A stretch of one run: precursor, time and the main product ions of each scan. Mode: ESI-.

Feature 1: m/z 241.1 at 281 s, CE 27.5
83.1, 6;
111.0, 6;
128.8, 3;
130.2, 6;
150.1, 2;
151.1, 8;
152.0, 3;
152.9, 8;
167.2, 7;
169.1, 50;
170.1, 3;
171.1, 9;
172.0, 4;
177.1, 12;
179.0, 3;
180.1, 4;
181.2, 16;
185.1, 4;
193.3, 3;
194.2, 5;
195.3, 23;
196.3, 21;
197.2, 24;
198.2, 5;
199.4, 8;
209.0, 2;
211.0, 6;
217.1, 3;
220.2, 3;
221.0, 7;
222.0, 5;
223.1, 100;
224.1, 49;
225.2, 10;
225.9, 6;
241.2, 27

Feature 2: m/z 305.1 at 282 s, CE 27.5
249.1, 3;
250.1, 4;
251.1, 3;
261.0, 4;
263.0, 4;
277.1, 100;
278.1, 17;
305.1, 3

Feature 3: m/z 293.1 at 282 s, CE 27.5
193.2, 35;
221.2, 41;
236.2, 100;
237.2, 3;
248.6, 3;
249.3, 32;
264.2, 2

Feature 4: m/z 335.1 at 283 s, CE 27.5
271.3, 6;
273.2, 100;
274.2, 15;
291.2, 19;
292.3, 4;
294.9, 12;
299.3, 4;
317.2, 72;
318.3, 9

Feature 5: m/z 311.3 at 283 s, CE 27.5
249.2, 100;
250.3, 19;
267.1, 3;
268.2, 2;
292.1, 5;
293.2, 57;
294.2, 10

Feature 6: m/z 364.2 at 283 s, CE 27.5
246.1, 100;
247.2, 7;
290.2, 11;
320.2, 95;
321.2, 12;
346.1, 3

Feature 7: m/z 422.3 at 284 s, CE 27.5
123.9, 47;
150.9, 6;
166.1, 2;
202.9, 21;
229.1, 3;
232.1, 26;
256.0, 41;
257.0, 6;
314.4, 7;
316.1, 100;
317.2, 15;
377.0, 4;
378.0, 4;
380.4, 2;
392.2, 3;
394.1, 2;
403.1, 2;
404.2, 2;
405.2, 7;
406.3, 4;
407.4, 3

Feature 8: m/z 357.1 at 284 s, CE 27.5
283.4, 2;
294.3, 6;
295.0, 14;
296.1, 3;
297.3, 22;
309.2, 3;
311.4, 6;
312.9, 28;
314.2, 100;
339.2, 21;
340.2, 5

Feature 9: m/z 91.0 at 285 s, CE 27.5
59.0, 4;
70.9, 6;
89.0, 2;
91.0, 100

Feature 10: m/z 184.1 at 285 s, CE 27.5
69.0, 5;
89.0, 62;
92.7, 3;
95.0, 3;
97.0, 3;
109.0, 10;
110.9, 8;
112.8, 5;
121.2, 5;
123.2, 2;
125.1, 4;
135.1, 3;
137.1, 4;
139.0, 100;
140.1, 16;
141.1, 15;
147.1, 3;
151.0, 7;
153.1, 5;
155.1, 4;
156.1, 5;
164.0, 3;
165.1, 37;
167.2, 4;
169.2, 3

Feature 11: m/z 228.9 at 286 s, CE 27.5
141.1, 2;
155.2, 3;
157.0, 2;
167.0, 2;
183.8, 11;
184.8, 76;
189.0, 100;
190.0, 4;
197.0, 7;
210.9, 13

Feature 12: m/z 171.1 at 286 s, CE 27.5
77.0, 1;
87.3, 1;
96.9, 1;
98.0, 1;
99.1, 1;
108.9, 1;
111.2, 1;
112.1, 1;
113.1, 2;
114.0, 1;
125.0, 3;
126.0, 7;
127.1, 20;
128.0, 2;
138.9, 1;
140.8, 2;
142.2, 1;
143.2, 1;
144.1, 1;
151.8, 2;
153.0, 11;
154.0, 1;
171.1, 100

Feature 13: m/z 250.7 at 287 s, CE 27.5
178.3, 8;
179.2, 14;
188.9, 20;
194.0, 6;
202.9, 4;
204.8, 10;
206.6, 100;
220.2, 5;
222.4, 2;
223.1, 3;
233.1, 15;
235.1, 3;
236.4, 4;
250.4, 5

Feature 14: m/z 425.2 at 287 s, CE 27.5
362.8, 2;
381.2, 100;
382.2, 22

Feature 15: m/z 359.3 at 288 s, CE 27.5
164.0, 4;
203.2, 6;
217.2, 4;
271.4, 9;
281.3, 8;
297.3, 100;
298.4, 20;
314.6, 3;
315.3, 68;
316.3, 20;
323.3, 5;
341.2, 46;
342.3, 9

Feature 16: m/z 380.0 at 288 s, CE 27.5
347.9, 100

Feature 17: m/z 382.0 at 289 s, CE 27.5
348.1, 4;
349.2, 39;
350.0, 100

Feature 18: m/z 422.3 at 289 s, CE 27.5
124.0, 23;
150.9, 4;
203.0, 6;
231.0, 3;
232.0, 15;
256.0, 25;
257.1, 3;
316.1, 100;
317.3, 14;
406.3, 4

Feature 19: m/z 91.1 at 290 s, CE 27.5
59.0, 4;
71.0, 6;
89.1, 3;
91.0, 100

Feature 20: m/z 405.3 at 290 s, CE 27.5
143.0, 2;
225.2, 21;
243.4, 2;
288.2, 42;
306.4, 3;
332.1, 20;
360.0, 5;
361.2, 3;
362.4, 100;
374.3, 2;
387.3, 12

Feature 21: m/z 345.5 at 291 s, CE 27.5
271.1, 7;
280.4, 47;
281.4, 100;
282.4, 61;
283.5, 10;
313.2, 3;
324.4, 17;
325.4, 31;
326.4, 20;
327.5, 5

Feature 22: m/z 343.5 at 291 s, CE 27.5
278.4, 32;
279.4, 75;
280.4, 100;
281.4, 49;
300.3, 3;
322.5, 10;
323.4, 22;
324.4, 30;
325.4, 21

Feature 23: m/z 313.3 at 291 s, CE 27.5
251.2, 100;
252.2, 14;
295.2, 47;
296.2, 7

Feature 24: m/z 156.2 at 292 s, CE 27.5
57.1, 1;
71.0, 1;
72.1, 1;
86.9, 1;
94.9, 1;
98.9, 5;
100.9, 1;
102.9, 1;
111.0, 13;
112.0, 1;
113.1, 11;
114.3, 1;
115.1, 1;
125.0, 2;
127.1, 4;
128.0, 1;
137.1, 4;
138.1, 2;
139.0, 2;
141.2, 2;
147.3, 5;
156.3, 100

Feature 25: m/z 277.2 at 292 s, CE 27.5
205.1, 45;
206.1, 7;
221.1, 6;
233.2, 100;
234.2, 9

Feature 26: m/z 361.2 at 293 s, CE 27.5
299.2, 100;
300.3, 19;
317.2, 25;
318.4, 4;
325.2, 3;
343.2, 40;
344.3, 8

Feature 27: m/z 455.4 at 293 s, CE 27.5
278.8, 2;
279.5, 12;
323.3, 23;
324.5, 2;
336.3, 91;
337.3, 29;
340.3, 78;
341.2, 20;
349.3, 6;
365.3, 5;
367.4, 4;
375.4, 3;
380.3, 100;
381.4, 20;
393.3, 82;
394.3, 19;
397.6, 2;
398.3, 12;
399.3, 4;
409.3, 4;
410.2, 5;
411.3, 74;
412.3, 27;
436.1, 2;
437.4, 49;
438.2, 10

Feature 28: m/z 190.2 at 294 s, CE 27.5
189.4, 11;
190.2, 100

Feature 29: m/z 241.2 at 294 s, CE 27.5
83.0, 3;
85.0, 2;
111.1, 8;
128.9, 100;
195.2, 5;
197.3, 4;
221.1, 3;
223.1, 81;
224.1, 2

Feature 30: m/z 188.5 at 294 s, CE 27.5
110.9, 1;
115.1, 1;
126.0, 1;
156.1, 1;
169.5, 5;
170.8, 1;
188.4, 100

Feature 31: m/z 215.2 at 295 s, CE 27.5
169.1, 33;
170.2, 2;
171.1, 3;
179.2, 5;
195.1, 3;
197.1, 100;
198.2, 6

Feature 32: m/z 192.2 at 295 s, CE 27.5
118.9, 1;
127.0, 1;
133.0, 1;
147.1, 1;
149.1, 2;
163.1, 3;
171.2, 5;
174.2, 1;
192.2, 100

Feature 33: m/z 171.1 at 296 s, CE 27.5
127.0, 1;
153.0, 1;
171.0, 100

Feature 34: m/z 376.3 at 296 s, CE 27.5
219.3, 3;
227.1, 2;
234.1, 8;
241.3, 2;
257.2, 5;
258.3, 2;
261.7, 3;
270.3, 3;
272.0, 3;
283.2, 4;
284.5, 8;
289.2, 4;
294.3, 12;
298.2, 7;
299.1, 5;
301.1, 22;
302.5, 4;
311.1, 4;
312.1, 3;
313.5, 7;
314.2, 16;
315.1, 4;
318.4, 3;
331.1, 12;
332.1, 8;
333.2, 9;
341.4, 3;
343.2, 61;
344.5, 11;
345.3, 6;
347.4, 3;
357.0, 10;
358.3, 100;
359.3, 31;
360.2, 15;
361.2, 14

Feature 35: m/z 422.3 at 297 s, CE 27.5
124.0, 47;
125.1, 2;
151.0, 4;
203.0, 23;
229.1, 4;
231.1, 3;
232.0, 21;
233.0, 3;
256.0, 25;
257.1, 6;
314.3, 4;
316.1, 100;
317.2, 16;
377.2, 5;
378.1, 3;
390.2, 3;
392.3, 3;
394.3, 2;
404.3, 2;
405.3, 2;
406.2, 3;
407.2, 2

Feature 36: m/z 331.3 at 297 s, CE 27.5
273.1, 5;
287.2, 2;
313.2, 100;
314.3, 25;
331.4, 4

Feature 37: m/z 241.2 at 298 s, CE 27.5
110.7, 3;
113.0, 25;
127.1, 100;
128.0, 4;
129.0, 13;
143.0, 4;
167.2, 3;
177.3, 4;
177.9, 3;
179.2, 2;
184.1, 21;
195.3, 4;
196.1, 4;
197.2, 10;
223.1, 46;
224.1, 12;
225.0, 8

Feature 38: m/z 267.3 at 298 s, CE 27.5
84.9, 3;
111.1, 4;
121.2, 2;
122.1, 2;
125.1, 2;
137.1, 2;
139.1, 3;
141.1, 4;
149.1, 2;
150.9, 4;
155.1, 4;
156.4, 6;
157.2, 31;
167.0, 19;
169.1, 17;
179.1, 70;
180.1, 17;
181.1, 14;
182.2, 3;
193.0, 7;
195.0, 13;
204.2, 5;
205.0, 24;
207.0, 4;
209.1, 3;
221.1, 3;
222.2, 19;
223.2, 70;
224.3, 10;
248.5, 6;
249.2, 100;
250.3, 11

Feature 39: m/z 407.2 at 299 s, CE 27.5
167.0, 100;
222.1, 4;
222.8, 3;
275.2, 2;
295.0, 3;
302.2, 2;
319.2, 57;
320.3, 14;
331.0, 3;
332.3, 4;
333.5, 2;
335.2, 3;
344.6, 5;
345.4, 6;
361.3, 3;
362.2, 11;
363.2, 10;
364.5, 7;
365.3, 3;
375.2, 5;
376.3, 6;
388.3, 9;
389.1, 18;
390.1, 5

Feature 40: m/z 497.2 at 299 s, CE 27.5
171.9, 27;
173.0, 13;
341.3, 3;
417.3, 100;
418.3, 23;
479.4, 7;
480.4, 2

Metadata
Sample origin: Rattus norvegicus
Acquired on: Thermo Q Exactive Orbitrap
Sample: material: brain tissue; method: negative mode, reversed phase C18-PFP; chromatography: Reversed phase; ACE Excel 2 C18-PFP (100 x 2.1mm, 2um)
Data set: Cocaine administration and withdrawal
Repository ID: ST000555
